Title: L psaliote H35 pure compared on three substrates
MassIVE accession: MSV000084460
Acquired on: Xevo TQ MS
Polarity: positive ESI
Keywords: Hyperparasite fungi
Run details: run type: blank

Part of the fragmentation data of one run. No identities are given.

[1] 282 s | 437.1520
strong (>30%): 396.1791
medium (5-30%): 337.1404 338.1462 355.1559 397.1824 398.1736
weak (<5%): 251.0486 265.0688 336.8150 355.2398 355.2566 356.2448 357.1463 392.1058 396.2602 399.1761

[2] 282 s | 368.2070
strong (>30%): 167.0835 193.0478 209.0030 215.1141 253.0256 265.0683 309.0930 326.2094 327.0844 328.1637 328.9629
medium (5-30%): 101.0424 149.0211 175.9847 194.0601 215.9145 220.9973 235.0240 244.8000 246.9684 257.0479 266.9355 285.1618 287.8497 297.0565 301.0691 303.1926 304.1844 305.7563 326.1108 326.1969 326.9602 328.0686 329.0855 329.9287 337.0399

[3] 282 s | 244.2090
strong (>30%): 104.0636 186.9108 188.9068
medium (5-30%): 62.0558 85.1012 104.1375 111.0456 133.9233 141.9230 158.9477 160.9149 160.9691 161.1102 162.9487 163.9980 167.0621 173.1352 176.9702 180.0315 184.0964 188.9243 202.0937 204.0124 204.9505 205.9362 206.0026 206.9343 207.0204 207.0401 221.9067 226.2435 227.9050 229.1008 236.9402

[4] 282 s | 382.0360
strong (>30%): 193.0479 197.9279 249.0471 254.9126 340.2479
medium (5-30%): 149.0274 194.0572 195.9302 196.0803 226.9856 237.0743 249.8933 251.0479 254.8619 254.8735 256.9110 279.0410 299.1074 302.8636 305.2166 312.9413 323.0597 323.9660 324.6519 337.0005 337.9913 341.0117 341.1037 341.1892 341.2212 342.2233 342.2408 344.1649 367.0612 367.0890 367.1015

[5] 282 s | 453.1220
strong (>30%): 111.0429 193.0503 220.9431 354.9553 365.8912 372.9654 396.1763 412.1745 413.1561 413.2647 414.1412 415.2122 416.1269 416.1706
medium (5-30%): 196.9868 249.8934 289.1241 312.8594 325.9236 344.7041 344.9247 353.0599 353.1487 357.9564 366.2592 372.6509 373.8024 373.9829 409.1396 412.0424 412.2490 414.1842 414.9806 430.1889 432.1672 437.3782

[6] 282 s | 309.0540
strong (>30%): 149.0233 193.0490 265.0703
medium (5-30%): 150.0272 194.0519 266.0757
weak (<5%): 121.0245 175.0397 185.1120 221.0424 223.8760

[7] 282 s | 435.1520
strong (>30%): 396.1787
medium (5-30%): 337.1442 355.1520 397.1817 414.1935
weak (<5%): 249.0463 251.0523 285.0870 353.1423 353.2158 355.2430 356.1490 357.1442 362.0830 393.2960 395.0632 396.2693 396.3248 397.2790 398.1783

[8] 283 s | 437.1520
strong (>30%): 396.1786
medium (5-30%): 265.0711 355.1513 396.2699 397.1803 398.1775 414.1870
weak (<5%): 193.0517 323.0720 337.1393 356.1565 357.1530

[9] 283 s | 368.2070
strong (>30%): 84.0818 149.0266 193.0506 280.8918 281.0951 309.0920 327.0814
medium (5-30%): 149.0153 166.9498 178.8835 207.0595 221.0431 241.9451 247.0286 247.1728 254.9298 254.9605 258.8714 262.8431 265.0592 265.0817 265.8856 268.8685 278.9281 281.1101 297.9894 301.3736 305.0003 311.1873 325.1504 326.9583 327.2723 328.0800 328.1190 331.1978 338.7376

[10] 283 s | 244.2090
strong (>30%): 160.9130 188.9049 206.0060
medium (5-30%): 62.0621 79.0558 83.0510 106.9932 114.9596 118.9633 135.1189 144.9211 155.0650 157.0444 158.9714 161.9151 162.0143 163.0034 164.9025 176.9464 184.0972 185.9011 185.9094 187.1096 188.1544 202.9394 204.0992 205.9939 206.0506 206.9189 207.0371 215.0915 227.1738

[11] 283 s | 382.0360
strong (>30%): 193.0496 195.9306 197.9326 340.2359
medium (5-30%): 125.1005 135.1226 189.8951 225.8714 235.8953 247.0353 254.8707 254.9147 276.0320 278.0027 279.0402 281.2047 297.1588 297.1968 298.0472 300.9937 302.1978 306.2342 323.0759 328.8127 339.0005 340.2049 341.0767 341.0938 341.1840 341.2085 341.3727 342.1764 342.2188 342.2497 357.1670 367.1508

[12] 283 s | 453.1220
strong (>30%): 179.1475 263.0843 350.1215 370.9845 396.1694 412.1687 413.2637 414.1402 414.2635 414.4352
medium (5-30%): 120.9834 193.0518 237.0778 294.1397 303.3591 306.0376 309.0932 326.9200 329.0669 339.3465 344.9286 344.9539 367.9930 369.1192 369.9861 371.1691 372.9258 373.1927 373.8059 382.1921 394.6851 395.1373 396.1952 411.1689 413.1510 416.1348

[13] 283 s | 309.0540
strong (>30%): 149.0246 193.0484 265.0699
medium (5-30%): 121.0302 150.0283 194.0526 263.0932 266.0754
weak (<5%): 223.8710 250.8929 252.2006

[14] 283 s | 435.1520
strong (>30%): 396.1777
medium (5-30%): 337.1433 355.1516 355.2213 355.2426 397.1831 398.1708
weak (<5%): 135.1139 249.0521 325.2037 353.1343 353.2259 357.1378 393.2976 394.3017 396.2585 397.1532 397.2065 414.1900

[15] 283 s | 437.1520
strong (>30%): 396.1794
medium (5-30%): 337.1402 355.1520 355.2441 396.2730 397.1794 398.1757
weak (<5%): 338.1426 353.1362 356.1587 357.1435 378.0041 396.4550 397.2692 414.1952

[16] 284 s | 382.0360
strong (>30%): 149.0296 177.0356 179.1767 193.0546 195.9265 295.1539 317.1860 324.2529 340.2381 341.0938 367.0626
medium (5-30%): 141.9703 163.9929 200.1590 213.1650 249.0500 250.0541 256.9732 277.8878 282.8994 300.8750 314.8193 317.6610 322.0488 323.1904 323.2225 325.1837 327.2126 340.2073 340.2527 341.0118 341.1897 342.2373 359.2521 367.0970 382.0384

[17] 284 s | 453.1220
strong (>30%): 339.0699 354.9097 372.9637 396.1725 412.1417 412.1823 413.2618 413.2817 414.1440
medium (5-30%): 67.0548 149.1412 155.0720 205.0113 237.0645 326.9163 328.0332 344.9194 344.9359 383.1481 396.1344 397.1800 397.4069 397.4909 402.2246 411.1791 411.2111 412.2660 413.1681 413.9914 415.1883 418.1554 421.3406 435.3377 436.1976 439.3509 443.1326

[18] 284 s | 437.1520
strong (>30%): 396.1784
medium (5-30%): 337.1351 355.1524 355.2451 396.2680 397.1815 398.1772
weak (<5%): 337.1524 338.9330 357.1349 373.1609 395.0644 397.2792 414.1885

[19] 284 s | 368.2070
strong (>30%): 266.9805 267.0002 327.0798 328.0773
medium (5-30%): 77.0387 91.0576 109.0708 160.9079 161.0432 182.8641 187.0176 190.0000 193.0454 207.8969 215.9306 224.1260 226.8785 235.1657 236.9884 244.9924 248.8182 259.8481 271.0948 277.8800 279.1102 281.1048 286.9192 292.0759 293.0001 309.9418 311.1116 326.9679 327.1794 328.2006 329.2183 331.1310

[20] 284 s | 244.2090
strong (>30%): 188.9020 206.9210
medium (5-30%): 85.0988 107.0847 118.9489 133.9215 137.9674 144.9155 155.0747 159.0019 160.9158 164.9074 165.9577 185.0087 205.0431 205.9235 206.0078 207.0716 225.1063 229.0466 229.1043 230.1540
weak (<5%): 121.0232 124.0871 125.9672 144.0131 151.9398 151.9955 158.9524 162.9503 164.9663 202.0208 225.1656 227.1047

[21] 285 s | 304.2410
strong (>30%): 122.0829 223.8638
medium (5-30%): 74.0587 88.0755 95.0895 116.8687 118.0892 128.8726 136.9340 147.1145 151.9179 156.8839 163.0326 165.9353 166.0599 182.8941 184.8891 188.9034 189.9358 197.0428 204.9366 206.9230 222.9683 223.0409 223.8898 223.9146 224.8722 224.8875 237.0479 256.2627 259.0804 262.8677 263.1513 265.0228 286.1975 288.1039

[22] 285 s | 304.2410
strong (>30%): 122.0809
medium (5-30%): 104.1083 118.0822 142.0370 172.8648 184.8991 216.9167 217.8686 220.9851 222.9624 223.8685 234.9405 256.2619 264.1955
weak (<5%): 82.0639 85.1027 118.0904 160.9107 163.0456 173.9427 184.8775 188.9123 192.8789 204.9478 206.9174 207.9101 217.8563 224.0748 244.9858 245.2258 246.9030 247.9641 257.2635 262.0686 263.0590 265.0453

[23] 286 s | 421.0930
strong (>30%): 133.1022 155.0730 173.1385 199.1560 207.0652 245.2320 288.9319 293.0266 299.1327 305.8391 341.2244 349.1013 362.9824 382.2374 404.3202
medium (5-30%): 218.8671 243.2103 248.1982 293.0023 295.9005 320.8166 334.8238 335.0447 343.0016 351.0117 351.3274 363.8902 363.9780 368.6964 379.0186 379.2186 379.2537 380.2415 383.1545 401.1515 403.1617

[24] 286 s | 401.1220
strong (>30%): 178.1825 272.8586 278.9772 285.0930 322.0212 322.8722 360.1866
medium (5-30%): 118.0774 143.9587 149.0253 150.8764 232.9738 245.0389 245.8086 253.1939 273.8392 285.0510 301.8593 307.2072 313.0238 313.1323 313.2398 315.8320 320.7691 320.8925 321.9815 335.2368 337.9685 340.0025 343.1184 344.8929 362.0155 363.2204 374.3126 377.9541 385.3871

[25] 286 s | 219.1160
strong (>30%): 96.9634 137.9899 159.9962
medium (5-30%): 92.0529 95.9687 95.9758 96.9791 97.9631 110.0707 111.9682 115.0481 120.0560 131.0344 133.1041 135.9151 135.9270 138.9604 138.9812 139.0696 139.9617 140.9640 141.0125 147.0508 177.0634 178.0105 178.9726 179.9895 180.0092 181.1010 187.1090 190.0880 201.0515 203.1434 204.1403 216.7793 217.0886

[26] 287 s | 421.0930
strong (>30%): 117.0167 119.0275 163.0596 163.1557 170.0121 175.1453 182.0102 191.0122 231.0200 245.2313 278.8632 291.0432 296.9656 311.0247 314.3901 319.8918 335.0325 338.0431 338.0612 339.0663 345.2363 363.9102 380.0724 381.1279 381.1533 382.2137 400.1685
medium (5-30%): 105.0692 173.9559 215.1742 241.2019 245.9007 254.8233 275.8869 362.9225 377.7899

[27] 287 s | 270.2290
strong (>30%): 116.9429 167.9196 170.9636 171.8542 172.8718 172.9340 190.9410 212.8874 214.0655 228.2369 229.9193 231.0647
medium (5-30%): 55.9338 96.9386 101.0754 138.9892 145.9106 155.0568 155.8534 159.1161 160.9066 160.9973 162.9094 179.9261 189.9236 191.9969 201.1407 203.0213 213.8789 213.8916 214.0171 218.1033 229.0629 230.1390 231.9863 233.9017

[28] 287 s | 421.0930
strong (>30%): 107.0835 220.0311 271.9386 318.0216 335.0237 339.0815 369.2334 377.0698 380.9991 383.2480 387.1779 406.3209
medium (5-30%): 106.9950 121.1023 159.1146 175.8593 191.0199 207.9733 233.8688 234.8941 235.9837 258.1382 286.8416 324.8974 333.0165 338.0498 338.9394 341.1981 345.4006 360.0167 365.2306 375.1123 379.2134 382.1572 382.2600 383.9815

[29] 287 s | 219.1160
strong (>30%): 96.9616 137.9870 141.0087 203.1431
medium (5-30%): 94.9404 95.9741 100.9513 113.9260 114.9718 121.0918 128.0616 128.9490 133.0999 135.9263 137.9232 138.9632 139.9617 140.9636 177.0486 178.0175 178.0617 181.0616 201.0470 201.0884 217.1533
weak (<5%): 55.9409 97.0890 113.9674 130.9598 137.9313 138.0731 160.0010 162.1336 181.0061

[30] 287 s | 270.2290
strong (>30%): 136.0098 158.1544 160.9120 171.9117 172.8632 172.9311 181.9949 185.0968 188.9087 189.0011 189.0303 190.9415 212.9480 214.9230 225.8710 228.2324 229.0614 229.9317 232.0950 233.1143 243.1788
medium (5-30%): 110.9176 167.0693 171.0557 189.1085 189.9600 190.9160 191.9434 216.1483 220.9794 228.8931 230.0506 230.9632 231.0255 233.0281 233.9181

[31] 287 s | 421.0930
strong (>30%): 105.0679 123.1142 177.0315 184.0689 191.0125 248.1595 271.3158 298.8580 314.8206 345.2091 352.0353 379.1291
medium (5-30%): 157.1049 165.0644 165.0903 193.1939 215.1720 252.0905 257.1451 280.9746 289.8527 295.8990 299.2112 308.0866 317.1268 321.8122 325.2821 338.8473 353.2203 365.2266 365.9834 379.2390 380.8636 383.2404 383.2726 403.2940

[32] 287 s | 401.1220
strong (>30%): 176.1560 194.9643 223.0371 263.8861 273.7921 277.8900 283.9941 300.9044 303.1964 318.8672 320.0452 321.0284 322.0194 322.0744 327.0363 355.0490 360.1429 363.0920 368.2814 386.3679 398.2619
medium (5-30%): 129.0681 202.1084 227.8348 252.9506 254.9992 262.1123 276.9911 279.1447 279.7533 299.0151 305.1648 311.2188 336.1125 359.1339 361.1015

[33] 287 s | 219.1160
strong (>30%): 95.9784 96.9601 96.9719 119.0515 128.9507 135.9255 137.9908 138.9658 163.0433 178.0098 201.0451 203.1473 219.1139
medium (5-30%): 111.9703 114.9709 114.9797 133.0816 135.9926 137.9750 138.9891 139.0195 139.9259 141.0087 147.0571 147.1179 158.1098 159.9989 162.0002 163.0314 177.0106 178.0885 179.0293 197.0340 205.1024 205.1521 207.1256

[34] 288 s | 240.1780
strong (>30%): 51.9159 53.0204 66.9511 104.9548 137.9251 141.9783 159.0167 180.1985 197.9253 199.0163 204.9226 210.1656
medium (5-30%): 129.8867 217.0300

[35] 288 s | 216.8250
strong (>30%): 96.9600 133.9296 134.9291 135.9258 137.9901 178.0109
medium (5-30%): 92.9024 94.9610 113.9606 128.9518 133.9832 136.0054 137.9116 141.0107 147.0425 151.9380 153.1038 153.9382 155.0768 159.0221 160.9583 177.0075 178.0632 178.9601 179.0211 190.1223 194.9644 200.0979 203.1475

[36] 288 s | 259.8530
strong (>30%): 133.0023 136.9324 178.9285 204.9528
medium (5-30%): 88.0231 100.0200 104.9721 131.0834 132.9803 134.0036 134.9908 148.9552 156.9146 159.1181 160.9653 161.0982 161.9211 164.1109 168.0260 169.2053 176.9277 176.9580 178.9706 179.9630 180.9576 190.0763 194.9330 197.8644 200.8993 200.9110 203.1816 219.0573 219.9234 219.9791 222.9600 243.0755

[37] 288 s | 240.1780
strong (>30%): 133.1042 142.9047 159.0209 160.9066 168.0237 175.0208 197.9277 198.1107 199.0181 199.2162 200.1964 223.0793 224.1512
medium (5-30%): 62.0634 71.0873 94.0699 115.0360 155.9459 158.9016 159.0838 175.1454 178.9886 183.0965 183.8815 197.9389 198.9354 199.9293 201.1008 205.0421 206.0340 222.1250

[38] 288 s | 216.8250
strong (>30%): 96.9546 96.9623 133.9281
medium (5-30%): 92.9014 94.9591 94.9695 100.9577 121.0714 128.9499 129.0149 130.0088 134.9667 135.9237 137.9885 141.0118 146.0620 148.9460 152.9387 156.0755 159.9922 178.0165 178.9759 201.0421 203.1406 204.1414
weak (<5%): 98.9624 101.9718 133.0495 155.0684 175.9657 177.0297 177.0858 178.9959 180.0089 199.0391 209.0249

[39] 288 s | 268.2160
strong (>30%): 95.0937 100.0775 160.9114 167.0634 171.8548 174.0676 194.0954 228.2306 230.0694 230.1409 233.2198 247.0811 250.0686
medium (5-30%): 86.0614 94.0648 130.1263 142.9831 143.0962 146.9551 151.9468 156.8626 176.9532 176.9795 181.0993 182.8601 185.0772 186.9000 187.1445 209.9484 211.0568 226.0691 227.1039 229.0757 231.0583 233.0732 236.9348

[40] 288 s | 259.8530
strong (>30%): 133.0032 204.9467
medium (5-30%): 69.0325 116.9695 119.0890 131.9388 133.0658 133.1422 134.0045 135.0015 136.9303 141.0103 150.9689 156.9125 160.9618 162.9014 171.8575 175.0373 176.9293 177.9294 178.9196 180.9745 183.1186 189.9493 201.9355 213.9931 215.9427 216.0217 218.9273 218.9517 220.9550 221.0817 223.0208 241.0678
